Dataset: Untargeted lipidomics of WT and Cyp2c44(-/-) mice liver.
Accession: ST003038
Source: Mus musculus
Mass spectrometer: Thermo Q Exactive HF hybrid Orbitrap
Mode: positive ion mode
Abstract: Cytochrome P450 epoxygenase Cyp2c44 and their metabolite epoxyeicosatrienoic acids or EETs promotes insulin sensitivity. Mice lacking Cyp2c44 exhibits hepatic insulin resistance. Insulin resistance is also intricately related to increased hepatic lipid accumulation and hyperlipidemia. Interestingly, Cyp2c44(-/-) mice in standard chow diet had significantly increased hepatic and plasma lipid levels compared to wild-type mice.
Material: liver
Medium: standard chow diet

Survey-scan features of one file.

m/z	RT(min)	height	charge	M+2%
212.9434	10.22	1.6e6	-	-
551.5016	10.22	1.2e6	-	-
212.9499	10.22	1.2e6	-	-
914.8895	10.23	6.1e6	1	-
1525.3834	10.23	4.2e6	-	-
690.6201	10.23	2.9e6	1	-
1501.3778	10.23	2.4e6	-	-
884.8053	10.23	2.3e6	-	-
222.7003	10.23	1.6e6	-	-
860.8084	10.25	8.1e6	1	-
838.7868	10.25	6.1e6	1	21
886.8231	10.25	4.0e6	1	-
936.8408	10.25	3.2e6	1	-
968.8650	10.25	2.0e6	1	-
994.8765	10.25	9.9e5	1	-
1263.1689	10.26	9.1e6	1	53
692.6348	10.26	6.8e6	1	-
834.7935	10.26	6.3e6	1	-
910.8251	10.26	3.7e6	1	-
232.7078	10.26	3.2e6	-	-
386.3776	10.26	2.9e6	-	-
1032.8934	10.26	2.4e6	1	-
1579.4300	10.26	2.3e6	1	-
232.7153	10.26	2.2e6	-	-
1341.2179	10.26	1.7e6	1	-
808.7755	10.26	1.7e6	-	-
806.7981	10.26	1.1e6	-	-
226.2041	10.27	6.4e6	2	-
1553.4148	10.27	6.3e6	1	63
1006.8784	10.27	4.6e6	1	-
226.2113	10.27	4.2e6	2	-
226.4548	10.27	3.8e6	-	-
938.8544	10.27	2.9e6	-	-
226.4621	10.27	2.6e6	-	-
203.2197	10.27	2.2e6	-	-
232.9586	10.27	2.2e6	-	-
631.5661	10.27	1.6e6	-	-
300.9897	10.27	1.5e6	-	-
744.6653	10.27	1.5e6	-	-
232.9661	10.27	1.5e6	-	-
780.7778	10.27	1.4e6	1	-
1527.3962	10.29	4.6e6	1	62
605.5491	10.29	2.6e6	1	-
904.3376	10.29	1.9e6	1	-
1502.3847	10.29	1.4e6	1	-
523.4502	10.31	4.6e6	-	-
912.8393	10.31	4.1e6	1	-
219.7003	10.31	3.0e6	-	-
219.7073	10.31	2.1e6	-	-
804.7837	10.31	1.9e6	-	-
219.9513	10.31	1.8e6	-	-
219.9580	10.31	1.3e6	-	-
541.4607	10.33	8.1e6	1	11
970.8797	10.33	4.5e6	1	-
1008.8947	10.33	4.5e6	1	-
778.7655	10.33	2.2e6	1	-
964.8691	10.34	2.9e6	1	-
916.9082	10.34	2.7e6	-	-
1082.9458	10.34	2.1e6	1	26
452.2487	10.34	9.9e5	-	-
996.8942	10.34	9.5e5	-	-
888.8397	10.36	9.3e6	1	-
866.8192	10.36	4.2e6	1	-
914.8558	10.36	3.3e6	1	-
563.5397	10.36	2.0e6	-	-
1034.9114	10.36	1.6e6	1	-
939.8578	10.36	1.6e6	-	-
813.6872	10.36	1.4e6	-	-
940.8689	10.37	2.1e6	1	-
233.2117	10.37	1.8e6	-	-
233.2194	10.37	1.3e6	-	-
233.4626	10.37	1.2e6	-	-
537.5230	10.37	1.0e6	-	-
675.6786	10.39	7.0e6	1	-
1019.9530	10.39	6.0e6	1	32
1302.2008	10.39	4.4e6	1	49
810.7921	10.39	4.3e6	1	-
1583.4602	10.39	2.3e6	1	63
694.6511	10.39	1.8e6	1	-
1345.2482	10.39	9.5e5	1	-
386.3776	10.40	8.8e6	1	-
243.2107	10.40	2.8e6	-	-
257.2262	10.40	1.7e6	-	-
287.2731	10.40	1.6e6	-	-
233.2262	10.40	1.4e6	-	-
203.1792	10.40	1.4e6	-	-
215.1794	10.40	1.2e6	-	-
259.2420	10.40	1.2e6	-	-
229.1950	10.40	1.1e6	-	-
219.2106	10.40	1.0e6	-	-
1557.4463	10.42	3.3e6	1	63
1276.1902	10.42	3.1e6	1	56
1300.2602	10.42	2.9e6	1	-
1532.4337	10.42	1.4e6	-	-
642.6194	10.43	7.6e6	1	-
972.8957	10.43	5.1e6	1	-
680.4815	10.43	2.7e6	1	-
663.4547	10.43	2.0e6	-	-
1250.1748	10.43	1.8e6	1	-
858.8293	10.43	1.3e6	-	-
